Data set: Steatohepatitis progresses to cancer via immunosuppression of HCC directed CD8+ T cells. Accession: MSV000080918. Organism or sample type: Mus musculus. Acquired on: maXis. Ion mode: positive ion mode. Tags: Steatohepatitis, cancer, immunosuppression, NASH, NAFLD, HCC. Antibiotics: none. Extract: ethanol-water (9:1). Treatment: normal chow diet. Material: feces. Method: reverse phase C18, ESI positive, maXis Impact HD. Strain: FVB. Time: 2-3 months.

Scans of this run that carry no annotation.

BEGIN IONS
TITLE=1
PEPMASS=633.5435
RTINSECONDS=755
97.1063 3
145.1045 3
147.1152 5
157.0996 3
203.1009 3
221.1635 3
236.1540 4
273.1806 5
279.2381 3
323.2518 5
469.3355 10
525.4524 4
559.4689 4
617.5066 4
630.5095 17
631.4142 7
631.5256 35
633.5431 100
END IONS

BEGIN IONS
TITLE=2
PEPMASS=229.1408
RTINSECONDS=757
117.9830 8
134.0709 10
144.0365 6
148.0861 7
160.9652 7
163.9648 7
184.8836 7
185.8837 6
212.0871 7
229.1404 100
END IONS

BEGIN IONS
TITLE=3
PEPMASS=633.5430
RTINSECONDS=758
119.0873 3
125.0953 2
259.1629 2
261.1861 2
279.2306 2
323.2561 7
337.2583 2
355.2617 7
469.3218 4
543.4787 2
613.5132 2
617.5114 2
630.5247 3
631.3382 2
631.3928 2
631.4695 6
631.5255 11
633.5414 100
END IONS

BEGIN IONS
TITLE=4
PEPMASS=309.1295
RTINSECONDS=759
79.0520 9
109.0984 10
123.0444 7
133.9756 11
177.1629 10
247.2399 6
265.2098 11
270.2769 8
291.1780 10
307.2240 8
309.1303 100
END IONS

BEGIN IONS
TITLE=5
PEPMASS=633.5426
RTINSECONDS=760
83.0876 1
101.0704 1
154.0791 1
211.0446 1
323.2544 8
324.2592 2
337.2576 1
349.2731 1
355.2635 3
364.9583 1
469.3273 2
564.5010 2
614.5158 1
630.1934 1
630.5076 4
631.4219 3
631.5209 11
633.5420 100
END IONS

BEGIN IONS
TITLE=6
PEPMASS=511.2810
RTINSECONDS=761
142.9382 100
160.9523 7
215.1364 7
265.2526 11
284.2961 5
308.8313 8
377.2717 7
414.2881 7
444.3093 9
469.3644 8
476.1641 6
493.3600 5
508.5538 42
509.1438 6
509.4337 7
509.5710 7
509.5962 9
511.2854 14
END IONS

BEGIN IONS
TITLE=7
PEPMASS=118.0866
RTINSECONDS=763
116.9741 5
117.9658 13
117.9825 12
118.0859 100
END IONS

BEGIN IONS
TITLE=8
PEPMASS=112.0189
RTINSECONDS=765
86.9406 19
88.0057 22
89.0053 43
91.0121 22
97.0131 100
98.0089 93
100.0144 42
106.0165 48
107.0155 53
110.0173 63
END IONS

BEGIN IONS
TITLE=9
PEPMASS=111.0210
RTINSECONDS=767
88.0047 10
97.0130 60
98.0079 61
100.0170 31
102.9579 14
106.0147 100
108.9794 11
109.0225 27
END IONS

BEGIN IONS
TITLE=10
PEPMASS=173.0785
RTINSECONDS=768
113.0681 4
130.0631 17
132.1072 6
133.9300 4
151.9417 5
156.0997 5
173.0769 100
END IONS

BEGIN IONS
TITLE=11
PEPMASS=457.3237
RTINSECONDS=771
104.9931 7
119.0080 11
187.0400 4
188.0400 3
315.1596 2
339.9218 3
341.1627 3
342.7687 2
351.1663 3
385.7600 2
389.1731 2
390.7438 3
437.3492 3
454.2923 2
454.3386 10
455.2904 3
455.3530 8
457.3253 100
END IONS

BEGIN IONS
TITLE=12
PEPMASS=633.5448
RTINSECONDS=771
81.0740 2
119.0874 2
233.1223 1
261.2254 2
299.2439 1
321.2421 2
323.2535 6
324.2545 4
544.4633 1
588.4229 2
589.5126 1
630.4526 2
630.5300 7
631.4498 4
631.5281 20
631.6124 1
631.7854 1
633.5451 100
END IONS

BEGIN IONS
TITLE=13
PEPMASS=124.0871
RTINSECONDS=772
83.0616 1
124.0874 100
END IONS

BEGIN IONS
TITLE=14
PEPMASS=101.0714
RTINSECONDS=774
89.0024 3
101.0724 100
END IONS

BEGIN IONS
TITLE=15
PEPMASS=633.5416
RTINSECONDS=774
101.0692 2
182.0360 2
225.1217 2
246.2268 3
321.2580 3
323.2567 6
339.2586 3
396.1912 2
535.1617 3
598.4189 4
616.4872 3
623.9097 2
630.2158 2
630.5096 5
631.4302 6
631.5258 22
632.0123 3
633.5400 100
END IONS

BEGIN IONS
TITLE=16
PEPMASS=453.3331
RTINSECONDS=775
111.1171 3
123.1151 3
171.0266 3
187.0356 40
187.1046 3
189.0437 3
205.0461 5
213.1695 3
284.8089 3
289.2830 3
341.3098 3
344.8327 3
382.9729 3
414.1423 3
430.7879 3
438.7617 4
450.3076 3
453.3324 100
END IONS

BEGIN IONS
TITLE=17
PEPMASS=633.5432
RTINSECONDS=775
123.0543 4
225.0451 3
280.2660 3
299.2632 3
321.2424 4
323.2517 10
324.2587 3
327.2411 3
334.2790 3
395.2892 3
589.3821 3
595.2579 3
618.4498 3
629.5042 3
630.4756 4
630.5112 5
631.5214 19
633.5400 100
END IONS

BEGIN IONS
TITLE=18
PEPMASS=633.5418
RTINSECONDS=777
162.1010 2
223.1277 2
264.1085 2
293.1898 2
317.1003 2
323.2481 8
324.2513 2
355.0636 2
379.1831 2
495.2892 2
616.4790 3
618.4985 2
619.5287 4
626.0449 2
630.5070 7
631.4033 4
631.5216 16
633.5419 100
END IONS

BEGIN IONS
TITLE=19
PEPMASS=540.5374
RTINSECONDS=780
81.0716 10
137.1351 9
184.8839 11
203.0544 9
216.1474 10
236.1665 10
265.2383 10
270.2783 23
282.2857 28
284.2456 10
300.2889 51
301.2861 11
441.2828 15
522.5464 12
537.3893 15
537.5366 10
538.5170 12
540.5397 100
END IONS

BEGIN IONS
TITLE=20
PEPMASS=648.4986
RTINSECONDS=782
336.1617 15
348.1605 13
349.1706 18
350.1719 24
351.1773 20
352.1923 11
362.1730 21
364.1903 18
365.1894 11
578.5131 14
615.4666 42
616.4581 18
617.4763 14
630.4866 64
631.4941 35
645.5068 29
646.5002 12
648.5004 100
END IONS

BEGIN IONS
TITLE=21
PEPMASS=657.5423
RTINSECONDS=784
90.0540 5
145.0602 15
252.8712 4
280.2610 7
308.2538 9
311.2975 4
395.2879 8
413.2997 5
430.6624 5
573.3472 5
583.4108 4
637.5151 5
654.5089 10
654.5575 4
655.1403 5
655.4108 6
655.5224 42
657.5386 100
END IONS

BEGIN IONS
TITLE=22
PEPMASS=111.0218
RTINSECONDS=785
79.0007 66
88.0059 45
97.0122 100
98.0067 25
100.1249 25
100.9501 23
END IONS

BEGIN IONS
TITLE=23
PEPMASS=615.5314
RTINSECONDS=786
164.9223 4
168.1181 4
197.1001 5
202.1530 5
206.0852 5
223.1320 7
224.1358 10
389.3275 5
431.3626 5
447.2916 5
447.9238 5
473.4001 6
549.5167 6
612.4023 4
612.4368 8
613.4372 5
613.5235 24
615.5309 100
END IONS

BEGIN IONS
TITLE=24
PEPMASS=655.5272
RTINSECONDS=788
101.0699 11
123.1160 7
145.0528 8
156.1348 8
233.2284 12
280.2637 12
308.2527 24
310.2849 10
326.2627 8
355.2576 20
413.2961 22
416.8834 9
637.5150 11
652.3747 9
653.4561 10
653.5171 13
653.5599 15
655.5297 100
END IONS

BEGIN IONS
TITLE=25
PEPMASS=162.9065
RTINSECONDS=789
116.9714 8
117.9580 10
117.9827 14
119.9771 11
123.0820 11
137.1038 12
148.0889 8
157.9920 10
162.9078 100
END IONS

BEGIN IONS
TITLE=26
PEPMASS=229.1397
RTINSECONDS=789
163.9611 3
184.8860 16
186.9801 6
229.1392 100
END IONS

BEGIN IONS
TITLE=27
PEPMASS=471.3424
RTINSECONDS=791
104.9922 32
105.9999 3
141.9781 3
153.0196 3
162.9044 3
299.1928 2
333.0764 5
363.2885 2
411.3197 4
413.4397 2
446.9940 2
457.3048 3
468.2342 2
468.5446 20
469.2632 3
469.3100 3
469.5425 6
471.3412 100
END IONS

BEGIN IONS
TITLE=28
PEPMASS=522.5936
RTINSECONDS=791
168.1059 6
190.9027 16
208.9122 3
245.0724 4
261.1606 3
268.1320 7
270.3236 5
341.7233 4
432.7707 6
466.2049 3
478.7621 5
497.2696 4
507.4901 4
516.3528 3
520.3098 5
520.4055 4
520.5832 4
522.5972 100
END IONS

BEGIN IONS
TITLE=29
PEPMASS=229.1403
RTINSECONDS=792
121.0799 4
145.9561 2
163.9641 4
184.8845 4
186.9870 4
190.1248 4
229.1384 100
END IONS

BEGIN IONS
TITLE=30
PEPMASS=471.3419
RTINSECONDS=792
104.9951 22
117.0697 4
119.0094 3
128.9520 1
184.8845 2
188.0206 3
238.8975 2
284.7920 2
296.8004 2
411.0094 2
411.3198 3
421.9136 3
431.9882 2
455.3942 2
468.5352 10
469.1621 2
469.2536 4
471.3419 100
END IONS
